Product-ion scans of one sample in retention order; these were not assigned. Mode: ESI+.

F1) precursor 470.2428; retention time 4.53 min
big peaks (above 33% of base peak)	175.131 / 342.191 / 405.169 / 470.241
mid-size peaks (8-33%)	139.074 / 191.100 / 209.127 / 213.168 / 244.983 / 245.070 / 263.095 / 265.182 / 281.182 / 317.139 / 323.187 / 342.243 / 397.168 / 468.227

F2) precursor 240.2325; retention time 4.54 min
big peaks (above 33% of base peak)	240.232
mid-size peaks (8-33%)	105.034 / 163.076
small peaks (below 8%)	106.040 / 109.103 / 159.055 / 164.081 / 178.167 / 201.196 / 209.095 / 220.103 / 224.106 / 234.030

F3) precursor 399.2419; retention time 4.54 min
big peaks (above 33% of base peak)	287.056 / 311.052 / 315.050 / 329.059 / 330.074 / 353.063 / 373.095 / 399.238
mid-size peaks (8-33%)	178.059 / 217.049 / 226.060 / 245.045 / 256.074 / 284.073 / 312.064 / 317.104 / 327.048 / 345.096

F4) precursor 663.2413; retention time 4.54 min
big peaks (above 33% of base peak)	261.111 / 425.121
mid-size peaks (8-33%)	133.089 / 157.088 / 199.144 / 209.058 / 262.113 / 263.114 / 273.235 / 323.271 / 395.078 / 413.238 / 414.301 / 443.138 / 460.114 / 467.057 / 517.990 / 640.160

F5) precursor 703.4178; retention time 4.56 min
big peaks (above 33% of base peak)	240.232 / 301.284 / 302.289
mid-size peaks (8-33%)	183.173 / 241.235 / 254.157 / 302.184 / 380.186
small peaks (below 8%)	130.076 / 131.087 / 139.149 / 141.065 / 171.121 / 303.286 / 469.936 / 595.648 / 622.382 / 649.368

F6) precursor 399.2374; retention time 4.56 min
big peaks (above 33% of base peak)	109.098 / 165.052 / 227.132 / 255.068 / 269.040 / 272.073 / 308.200 / 329.068 / 336.088 / 373.084 / 399.232
mid-size peaks (8-33%)	143.029 / 193.012 / 198.128 / 203.107 / 299.209 / 388.115 / 397.193

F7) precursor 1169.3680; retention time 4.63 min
big peaks (above 33% of base peak)	365.098 / 425.119
mid-size peaks (8-33%)	366.100 / 395.071 / 410.098 / 426.122 / 767.226 / 768.230 / 827.253
small peaks (below 8%)	123.077 / 351.086 / 396.081 / 411.099 / 427.127 / 428.124 / 443.123 / 769.236 / 828.259

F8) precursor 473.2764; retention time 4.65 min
big peaks (above 33% of base peak)	473.274
mid-size peaks (8-33%)	111.045 / 189.094 / 201.114 / 202.119 / 227.129 / 255.157 / 277.148 / 401.216 / 402.219
small peaks (below 8%)	111.082 / 129.053 / 181.117 / 187.144 / 207.101 / 245.137 / 470.311 / 471.241

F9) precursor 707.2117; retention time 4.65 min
big peaks (above 33% of base peak)	365.099
mid-size peaks (8-33%)	335.051 / 366.102
small peaks (below 8%)	107.052 / 207.142 / 209.127 / 211.153 / 277.083 / 309.136 / 353.056 / 367.105 / 398.164 / 425.121 / 426.128 / 580.245 / 597.372 / 644.215 / 689.383

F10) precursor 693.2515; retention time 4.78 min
big peaks (above 33% of base peak)	261.108 / 455.128
mid-size peaks (8-33%)	143.089 / 155.066 / 187.103 / 209.043 / 227.075 / 237.191 / 243.122 / 249.140 / 262.113 / 331.156 / 425.088 / 453.113 / 456.134 / 473.140 / 663.995 / 691.426

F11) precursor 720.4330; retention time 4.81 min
big peaks (above 33% of base peak)	288.290 / 403.101 / 433.147
mid-size peaks (8-33%)	289.291 / 290.295 / 375.107 / 404.107 / 434.154 / 455.133
small peaks (below 8%)	102.093 / 133.091 / 224.121 / 227.130 / 271.276 / 283.163 / 358.098 / 400.122 / 432.509

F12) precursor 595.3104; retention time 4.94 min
big peaks (above 33% of base peak)	595.308
mid-size peaks (8-33%)	133.089 / 209.081 / 227.132 / 316.290 / 332.159 / 371.204 / 593.328
small peaks (below 8%)	109.102 / 139.074 / 143.108 / 147.122 / 203.178 / 209.115 / 309.209 / 365.104 / 413.152 / 592.268

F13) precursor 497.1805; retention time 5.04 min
big peaks (above 33% of base peak)	497.177
mid-size peaks (8-33%)	261.106 / 283.174 / 286.283 / 377.157
small peaks (below 8%)	121.100 / 135.080 / 141.090 / 161.135 / 165.094 / 177.113 / 225.149 / 231.128 / 236.121 / 309.167 / 397.998 / 416.915 / 479.274

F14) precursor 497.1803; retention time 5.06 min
big peaks (above 33% of base peak)	497.180
mid-size peaks (8-33%)	495.293
small peaks (below 8%)	97.064 / 205.152 / 206.884 / 217.111 / 241.108 / 244.181 / 245.145 / 265.129 / 267.111 / 285.281 / 289.146 / 329.653 / 338.863 / 425.307 / 434.181 / 477.326

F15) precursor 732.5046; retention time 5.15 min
big peaks (above 33% of base peak)	318.300
mid-size peaks (8-33%)	282.281 / 316.322 / 319.303 / 437.189
small peaks (below 8%)	103.054 / 107.087 / 167.082 / 177.058 / 185.012 / 242.952 / 300.289 / 315.241 / 317.324 / 320.306 / 414.778 / 438.203 / 589.279

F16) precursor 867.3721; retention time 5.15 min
big peaks (above 33% of base peak)	453.166
mid-size peaks (8-33%)	438.199 / 454.171 / 455.162
small peaks (below 8%)	119.081 / 125.091 / 178.056 / 219.102 / 227.141 / 268.261 / 302.194 / 329.314 / 355.173 / 363.211 / 415.206 / 427.277 / 437.193 / 680.356

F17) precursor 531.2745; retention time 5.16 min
big peaks (above 33% of base peak)	119.086
mid-size peaks (8-33%)	107.086 / 119.046 / 120.092 / 133.065 / 135.082 / 175.078 / 207.105 / 235.151 / 261.110 / 263.129 / 264.130 / 307.113 / 397.198 / 411.178 / 452.516 / 509.536 / 531.278

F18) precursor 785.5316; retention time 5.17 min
big peaks (above 33% of base peak)	268.264 / 371.327
mid-size peaks (8-33%)	211.207 / 269.268 / 372.328
small peaks (below 8%)	123.117 / 155.101 / 207.136 / 212.206 / 270.269 / 373.332 / 423.207 / 437.186 / 438.197 / 453.168 / 663.376 / 681.383 / 769.419

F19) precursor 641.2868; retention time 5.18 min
big peaks (above 33% of base peak)	227.056 / 641.285
mid-size peaks (8-33%)	97.103 / 227.130 / 246.072 / 263.079 / 264.081 / 335.217 / 639.332
small peaks (below 8%)	125.098 / 141.112 / 303.256 / 401.220 / 413.852 / 547.322 / 586.363 / 623.341 / 624.626

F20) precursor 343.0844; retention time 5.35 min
big peaks (above 33% of base peak)	105.034 / 149.060 / 343.083
mid-size peaks (8-33%)	106.038 / 150.064 / 163.077 / 194.973 / 220.992 / 238.999 / 240.003 / 265.007 / 267.016 / 269.014 / 283.027 / 285.029 / 325.197 / 341.087
small peaks (below 8%)	212.983

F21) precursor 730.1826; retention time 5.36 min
big peaks (above 33% of base peak)	416.065 / 434.076
mid-size peaks (8-33%)	133.098 / 149.061 / 160.987 / 183.081 / 197.014 / 215.026 / 227.069 / 295.149 / 417.071 / 417.242 / 420.053 / 423.198 / 435.078 / 486.658 / 497.157 / 632.776

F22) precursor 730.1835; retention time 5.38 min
big peaks (above 33% of base peak)	416.066 / 434.074
mid-size peaks (8-33%)	149.060 / 150.137 / 160.994 / 179.006 / 197.014 / 215.024 / 227.125 / 229.140 / 243.057 / 367.219 / 417.065 / 435.078 / 436.097 / 540.311 / 575.700 / 727.405

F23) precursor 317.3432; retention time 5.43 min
big peaks (above 33% of base peak)	105.034 / 149.060
mid-size peaks (8-33%)	106.038 / 119.088 / 139.148 / 150.064 / 151.068 / 155.143 / 163.151 / 179.177 / 193.156 / 197.156 / 246.225 / 263.236 / 264.246 / 281.245 / 299.243
small peaks (below 8%)	165.129

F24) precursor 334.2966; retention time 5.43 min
big peaks (above 33% of base peak)	149.060
mid-size peaks (8-33%)	105.034 / 111.118 / 150.063 / 263.232 / 281.249
small peaks (below 8%)	145.036 / 147.115 / 155.110 / 165.127 / 179.180 / 181.160 / 218.114 / 231.174 / 245.228 / 253.071 / 299.254 / 309.279

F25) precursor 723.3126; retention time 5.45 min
big peaks (above 33% of base peak)	337.102 / 338.105 / 409.196
mid-size peaks (8-33%)	121.070 / 123.075 / 149.062 / 225.162 / 286.187 / 303.215 / 337.245 / 339.249 / 340.263 / 405.223 / 407.245 / 410.190 / 602.280 / 645.305 / 719.422

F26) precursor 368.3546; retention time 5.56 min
big peaks (above 33% of base peak)	368.351
mid-size peaks (8-33%)	227.135 / 259.215 / 268.138 / 324.332 / 338.673
small peaks (below 8%)	109.101 / 147.074 / 200.168 / 201.128 / 205.195 / 219.211 / 233.030 / 255.125 / 261.265 / 307.202 / 311.120 / 317.207

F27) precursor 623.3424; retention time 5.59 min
big peaks (above 33% of base peak)	623.337
mid-size peaks (8-33%)	133.101 / 193.112 / 199.122 / 207.099 / 209.092 / 211.153 / 247.166 / 277.143 / 286.241 / 350.204 / 351.082 / 379.210 / 455.197 / 570.308 / 603.447 / 605.402 / 621.328

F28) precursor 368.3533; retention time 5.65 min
big peaks (above 33% of base peak)	368.353
mid-size peaks (8-33%)	95.090 / 124.128 / 135.119 / 231.056 / 337.675 / 343.970 / 347.267 / 350.234 / 366.135
small peaks (below 8%)	133.109 / 181.133 / 207.105 / 209.124 / 251.142 / 351.256

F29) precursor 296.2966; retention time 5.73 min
big peaks (above 33% of base peak)	296.292
mid-size peaks (8-33%)	257.246 / 277.217
small peaks (below 8%)	95.088 / 103.075 / 109.101 / 117.069 / 117.960 / 123.084 / 123.113 / 131.087 / 143.108 / 151.111 / 163.075 / 175.120 / 187.144 / 239.237 / 275.255

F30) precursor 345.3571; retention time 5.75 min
big peaks (above 33% of base peak)	345.353
mid-size peaks (8-33%)	91.051 / 105.033 / 109.100 / 133.086 / 163.078 / 177.128 / 239.103 / 240.242 / 254.274 / 298.303 / 307.094 / 307.272 / 314.190 / 343.360

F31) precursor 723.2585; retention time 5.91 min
big peaks (above 33% of base peak)	381.112 / 382.115 / 385.269
mid-size peaks (8-33%)	365.133 / 383.109 / 386.271 / 687.429
small peaks (below 8%)	138.089 / 147.114 / 199.154 / 227.200 / 250.173 / 373.221 / 409.189 / 439.767 / 521.729 / 663.298 / 720.521

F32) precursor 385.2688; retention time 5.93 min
big peaks (above 33% of base peak)	385.267
mid-size peaks (8-33%)	138.089 / 196.095 / 340.324 / 353.262 / 365.269
small peaks (below 8%)	98.975 / 105.070 / 109.100 / 111.079 / 154.080 / 157.085 / 175.144 / 221.134 / 326.282 / 333.279 / 351.186 / 377.180

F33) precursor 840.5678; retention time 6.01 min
big peaks (above 33% of base peak)	840.568
mid-size peaks (8-33%)	147.081 / 165.097 / 215.147 / 217.105 / 233.194 / 234.197 / 255.156 / 264.970 / 269.201 / 283.210 / 365.135 / 379.249 / 418.752 / 654.007 / 694.403 / 708.584 / 823.515

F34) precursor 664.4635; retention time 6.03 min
big peaks (above 33% of base peak)	365.137 / 647.438 / 664.465
mid-size peaks (8-33%)	117.110 / 118.106 / 121.064 / 125.000 / 163.074 / 177.115 / 244.122 / 254.144 / 327.239 / 366.138 / 373.778 / 441.315 / 535.300 / 636.849 / 649.440

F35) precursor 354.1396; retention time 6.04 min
big peaks (above 33% of base peak)	105.034 / 354.139
mid-size peaks (8-33%)	163.075 / 227.130 / 273.738 / 295.319
small peaks (below 8%)	106.037 / 109.102 / 125.100 / 135.041 / 160.992 / 163.019 / 208.986 / 221.076 / 263.238 / 293.117 / 296.303 / 312.258

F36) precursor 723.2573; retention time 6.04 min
big peaks (above 33% of base peak)	381.110
mid-size peaks (8-33%)	382.113 / 383.111
small peaks (below 8%)	105.035 / 143.105 / 177.120 / 185.012 / 194.094 / 314.183 / 341.180 / 363.228 / 365.132 / 379.153 / 381.019 / 384.124 / 384.202 / 435.055 / 623.871

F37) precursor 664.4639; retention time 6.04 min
big peaks (above 33% of base peak)	365.135 / 664.458
mid-size peaks (8-33%)	105.035 / 163.074 / 233.191 / 366.142 / 647.428
small peaks (below 8%)	105.074 / 133.086 / 151.111 / 234.018 / 234.203 / 253.046 / 278.250 / 383.135 / 433.075 / 648.431 / 661.421

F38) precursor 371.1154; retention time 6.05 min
big peaks (above 33% of base peak)	105.034 / 163.075 / 371.114
mid-size peaks (8-33%)	106.036 / 120.103 / 136.995 / 150.986 / 164.080 / 221.110 / 239.048 / 253.018 / 283.265 / 310.306 / 369.117 / 369.383
small peaks (below 8%)	260.074 / 327.336 / 359.047

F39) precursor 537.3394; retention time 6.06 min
big peaks (above 33% of base peak)	105.034 / 163.075 / 215.024 / 362.126 / 363.131 / 537.338
mid-size peaks (8-33%)	125.100 / 164.081 / 197.011 / 201.001 / 237.044 / 301.121 / 302.117 / 362.006 / 364.122 / 364.889 / 365.125 / 522.149

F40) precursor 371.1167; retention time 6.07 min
big peaks (above 33% of base peak)	105.034 / 163.075 / 371.114
mid-size peaks (8-33%)	164.080 / 261.021
small peaks (below 8%)	106.038 / 181.021 / 235.008 / 253.014 / 283.261 / 309.089 / 339.028 / 353.267 / 354.277 / 368.138 / 369.151 / 369.274 / 369.354

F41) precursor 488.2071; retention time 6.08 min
big peaks (above 33% of base peak)	317.134 / 318.137
mid-size peaks (8-33%)	105.034 / 163.077 / 177.094 / 217.149 / 233.993 / 239.973 / 257.067 / 275.080 / 281.104 / 293.098 / 319.131 / 338.047 / 339.050 / 427.097 / 457.177 / 458.174

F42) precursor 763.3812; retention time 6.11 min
big peaks (above 33% of base peak)	421.232
mid-size peaks (8-33%)	365.134 / 422.237
small peaks (below 8%)	146.980 / 163.077 / 241.118 / 310.161 / 321.144 / 366.142 / 389.174 / 422.286 / 423.241 / 435.082 / 436.101 / 437.086 / 703.407 / 761.216 / 761.439

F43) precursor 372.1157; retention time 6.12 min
big peaks (above 33% of base peak)	105.033 / 163.075 / 370.112 / 372.115
mid-size peaks (8-33%)	99.080 / 164.077 / 230.844 / 253.019 / 310.097 / 311.053 / 369.428
small peaks (below 8%)	109.102 / 141.089 / 268.259 / 292.156 / 313.075 / 342.199 / 370.370

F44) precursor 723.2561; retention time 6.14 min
big peaks (above 33% of base peak)	381.111
mid-size peaks (8-33%)	382.113 / 383.105
small peaks (below 8%)	115.107 / 125.057 / 127.113 / 192.052 / 209.127 / 227.120 / 283.146 / 301.165 / 320.387 / 323.713 / 343.233 / 365.141 / 366.129 / 515.309 / 689.378

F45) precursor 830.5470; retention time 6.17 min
big peaks (above 33% of base peak)	227.200 / 830.547
mid-size peaks (8-33%)	133.084 / 228.206 / 313.277 / 487.355 / 813.514
small peaks (below 8%)	109.101 / 123.053 / 134.090 / 167.116 / 184.075 / 227.123 / 229.206 / 231.121 / 660.332 / 822.987 / 828.506

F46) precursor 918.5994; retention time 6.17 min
big peaks (above 33% of base peak)	227.201 / 453.951 / 565.961 / 677.974 / 789.990 / 918.599
mid-size peaks (8-33%)	228.204 / 250.912 / 319.934 / 321.927 / 341.936 / 411.942 / 433.946 / 454.932 / 523.954 / 563.967 / 675.983 / 678.978

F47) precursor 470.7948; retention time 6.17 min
big peaks (above 33% of base peak)	227.201 / 462.281
mid-size peaks (8-33%)	124.041 / 133.087 / 134.978 / 160.060 / 228.206 / 229.201 / 255.215 / 274.205 / 371.203 / 459.800 / 460.298 / 460.807 / 462.785 / 468.836 / 469.283 / 470.792

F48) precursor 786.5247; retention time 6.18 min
big peaks (above 33% of base peak)	227.201 / 786.521
mid-size peaks (8-33%)	228.207 / 769.494 / 770.494 / 771.460
small peaks (below 8%)	101.059 / 114.105 / 123.047 / 146.099 / 181.015 / 187.109 / 243.131 / 365.136 / 445.243 / 541.259 / 765.101 / 771.508

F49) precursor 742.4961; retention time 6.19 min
big peaks (above 33% of base peak)	227.200 / 228.203 / 725.466 / 742.497
mid-size peaks (8-33%)	133.085 / 399.176 / 413.221 / 725.399 / 726.470 / 739.435 / 740.427
small peaks (below 8%)	83.054 / 109.102 / 110.103 / 227.063 / 227.128 / 355.095 / 402.197

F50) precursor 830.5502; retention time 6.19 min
big peaks (above 33% of base peak)	227.202 / 830.547
mid-size peaks (8-33%)	125.097 / 133.107 / 141.115 / 177.091 / 213.113 / 228.206 / 334.162 / 369.352 / 400.230 / 423.260 / 487.364 / 777.974 / 782.923 / 813.522 / 814.529 / 821.972

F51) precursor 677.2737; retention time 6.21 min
big peaks (above 33% of base peak)	365.136
mid-size peaks (8-33%)	307.258 / 366.139 / 367.143
small peaks (below 8%)	124.043 / 132.065 / 151.069 / 231.116 / 262.194 / 277.213 / 328.171 / 334.206 / 341.192 / 344.158 / 361.209 / 452.327 / 673.430 / 674.364

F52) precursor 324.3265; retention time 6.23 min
big peaks (above 33% of base peak)	324.326
mid-size peaks (8-33%)	265.255 / 285.279 / 286.281 / 303.292
small peaks (below 8%)	95.084 / 99.027 / 129.062 / 149.096 / 193.161 / 195.176 / 235.965 / 265.174 / 276.161 / 291.236 / 296.149 / 304.186 / 305.243

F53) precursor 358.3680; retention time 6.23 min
big peaks (above 33% of base peak)	105.035 / 163.076 / 358.367
mid-size peaks (8-33%)	254.088 / 301.142 / 356.375
small peaks (below 8%)	105.002 / 107.070 / 120.982 / 164.083 / 185.123 / 186.001 / 221.119 / 257.142 / 284.067 / 296.296 / 322.151 / 333.171

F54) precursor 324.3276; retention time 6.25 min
big peaks (above 33% of base peak)	324.326
mid-size peaks (8-33%)	285.276 / 304.188 / 322.248
small peaks (below 8%)	109.102 / 110.105 / 121.098 / 123.117 / 128.142 / 185.147 / 205.149 / 243.237 / 261.065 / 265.177 / 266.185 / 267.266 / 275.156 / 322.208

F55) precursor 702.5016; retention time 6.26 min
big peaks (above 33% of base peak)	227.200 / 702.498
mid-size peaks (8-33%)	133.086 / 228.206 / 365.137 / 685.471 / 686.479
small peaks (below 8%)	89.059 / 123.115 / 176.964 / 237.136 / 407.349 / 421.204 / 543.750 / 605.426 / 642.462 / 689.837 / 699.433

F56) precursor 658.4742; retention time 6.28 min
big peaks (above 33% of base peak)	227.201 / 658.474
mid-size peaks (8-33%)	228.205 / 365.136 / 381.128 / 383.201 / 641.449 / 642.450 / 655.409 / 656.391
small peaks (below 8%)	105.031 / 133.086 / 157.124 / 221.148 / 366.135 / 556.316 / 643.455 / 656.487

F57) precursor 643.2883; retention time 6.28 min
big peaks (above 33% of base peak)	365.136
mid-size peaks (8-33%)	227.202 / 349.140 / 366.139 / 367.106 / 367.140 / 625.401 / 625.447 / 627.464
small peaks (below 8%)	109.065 / 150.032 / 178.119 / 178.983 / 217.093 / 255.234 / 315.100 / 320.224 / 419.354

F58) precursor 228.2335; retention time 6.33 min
big peaks (above 33% of base peak)	228.232
mid-size peaks (8-33%)	186.957 / 195.112 / 204.969
small peaks (below 8%)	102.093 / 133.100 / 142.969 / 162.071 / 163.941 / 165.171 / 171.105 / 183.102 / 204.120 / 209.161 / 212.237

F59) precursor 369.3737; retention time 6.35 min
big peaks (above 33% of base peak)	324.326
mid-size peaks (8-33%)	227.125 / 325.326
small peaks (below 8%)	93.077 / 109.102 / 121.105 / 130.005 / 141.117 / 153.092 / 173.058 / 236.093 / 273.267 / 285.288 / 299.267 / 303.201 / 323.308 / 351.183 / 356.223

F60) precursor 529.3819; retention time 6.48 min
big peaks (above 33% of base peak)	133.087 / 451.360 / 520.868 / 521.369 / 526.425 / 527.433 / 527.872 / 529.381
mid-size peaks (8-33%)	102.069 / 177.113 / 339.726 / 353.220 / 452.370 / 508.378 / 509.406 / 521.869 / 527.010 / 527.322

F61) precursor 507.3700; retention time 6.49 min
big peaks (above 33% of base peak)	498.856 / 499.357 / 507.368
mid-size peaks (8-33%)	133.085 / 177.113 / 359.256 / 385.265 / 406.251 / 406.753 / 415.253 / 429.320 / 460.200 / 467.148 / 499.857 / 501.333 / 505.305 / 505.355 / 505.862

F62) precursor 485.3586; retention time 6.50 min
big peaks (above 33% of base peak)	476.840 / 485.353
mid-size peaks (8-33%)	133.088 / 177.113 / 384.727 / 465.381 / 477.339 / 479.321 / 479.828 / 480.326 / 482.405 / 483.408 / 483.849
small peaks (below 8%)	317.709 / 333.191 / 419.183 / 466.382 / 468.328

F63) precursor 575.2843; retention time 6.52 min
big peaks (above 33% of base peak)	575.286
mid-size peaks (8-33%)	455.333
small peaks (below 8%)	127.149 / 142.938 / 149.062 / 163.075 / 193.091 / 195.059 / 239.084 / 243.121 / 261.110 / 363.242 / 371.245 / 451.296 / 471.334 / 472.325 / 572.470 / 573.400

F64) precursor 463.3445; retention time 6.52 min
big peaks (above 33% of base peak)	454.830 / 455.331 / 457.808 / 463.343
mid-size peaks (8-33%)	200.128 / 221.138 / 283.173 / 296.196 / 309.191 / 362.220 / 370.734 / 371.240 / 373.718 / 429.299 / 455.827 / 457.309 / 461.281 / 461.837

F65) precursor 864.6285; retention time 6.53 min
big peaks (above 33% of base peak)	864.623
small peaks (below 8%)	122.071 / 133.084 / 177.113 / 185.101 / 217.029 / 221.134 / 223.176 / 303.225 / 334.173 / 339.090 / 345.309 / 481.335 / 517.351 / 591.221 / 847.598 / 848.598 / 862.613

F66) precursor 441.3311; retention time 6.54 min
big peaks (above 33% of base peak)	133.086 / 340.212 / 421.356 / 432.814 / 433.317 / 435.291 / 435.790
mid-size peaks (8-33%)	198.013 / 243.160 / 265.161 / 295.691 / 320.743 / 332.191 / 340.709 / 348.720 / 390.214 / 422.358 / 438.383

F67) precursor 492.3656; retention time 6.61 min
big peaks (above 33% of base peak)	483.851 / 484.350 / 486.325 / 492.364
mid-size peaks (8-33%)	113.132 / 133.085 / 177.112 / 265.170 / 301.272 / 392.748 / 393.748 / 395.233 / 484.854 / 485.366 / 489.320 / 490.327
small peaks (below 8%)	119.087 / 439.817

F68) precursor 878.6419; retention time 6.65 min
big peaks (above 33% of base peak)	878.641
small peaks (below 8%)	117.089 / 133.086 / 217.093 / 274.949 / 334.151 / 400.313 / 413.202 / 631.411 / 719.992 / 746.033 / 781.525 / 782.519 / 783.513 / 861.610 / 862.625 / 863.615 / 864.649

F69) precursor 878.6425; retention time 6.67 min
big peaks (above 33% of base peak)	878.639
small peaks (below 8%)	113.128 / 133.100 / 182.116 / 224.139 / 240.177 / 251.148 / 334.238 / 399.297 / 400.300 / 413.199 / 469.177 / 795.562 / 861.609 / 861.617 / 862.610 / 875.510 / 876.623

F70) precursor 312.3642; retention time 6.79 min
big peaks (above 33% of base peak)	312.362
small peaks (below 8%)	111.117 / 121.105 / 149.020 / 149.064 / 151.153 / 154.011 / 175.060 / 219.113 / 219.205 / 240.245 / 251.238 / 252.246 / 261.107 / 276.243 / 293.203 / 295.229 / 310.131

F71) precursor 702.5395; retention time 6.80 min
big peaks (above 33% of base peak)	702.536
mid-size peaks (8-33%)	685.508
small peaks (below 8%)	133.086 / 177.111 / 183.208 / 221.140 / 239.145 / 265.161 / 271.257 / 283.263 / 309.192 / 315.287 / 353.211 / 415.256 / 485.304 / 503.305 / 686.511 / 700.511

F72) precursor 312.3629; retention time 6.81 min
big peaks (above 33% of base peak)	312.363
small peaks (below 8%)	105.072 / 143.148 / 149.033 / 149.059 / 149.091 / 154.025 / 161.135 / 191.139 / 196.021 / 197.183 / 241.170 / 243.051 / 273.146 / 289.274 / 300.717 / 310.339 / 310.739

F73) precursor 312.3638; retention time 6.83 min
big peaks (above 33% of base peak)	312.362
small peaks (below 8%)	109.098 / 111.075 / 149.061 / 156.142 / 163.148 / 199.173 / 215.021 / 267.068 / 271.267 / 297.243 / 297.714

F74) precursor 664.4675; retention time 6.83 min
big peaks (above 33% of base peak)	664.467
mid-size peaks (8-33%)	255.232 / 327.073 / 661.526
small peaks (below 8%)	107.089 / 135.119 / 195.126 / 239.044 / 324.708 / 365.132 / 401.205 / 426.201 / 434.085 / 449.278 / 549.281 / 594.241 / 654.398 / 660.515

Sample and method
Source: Homo sapiens
Instrument: maXis
Run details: material: skin swab
Project: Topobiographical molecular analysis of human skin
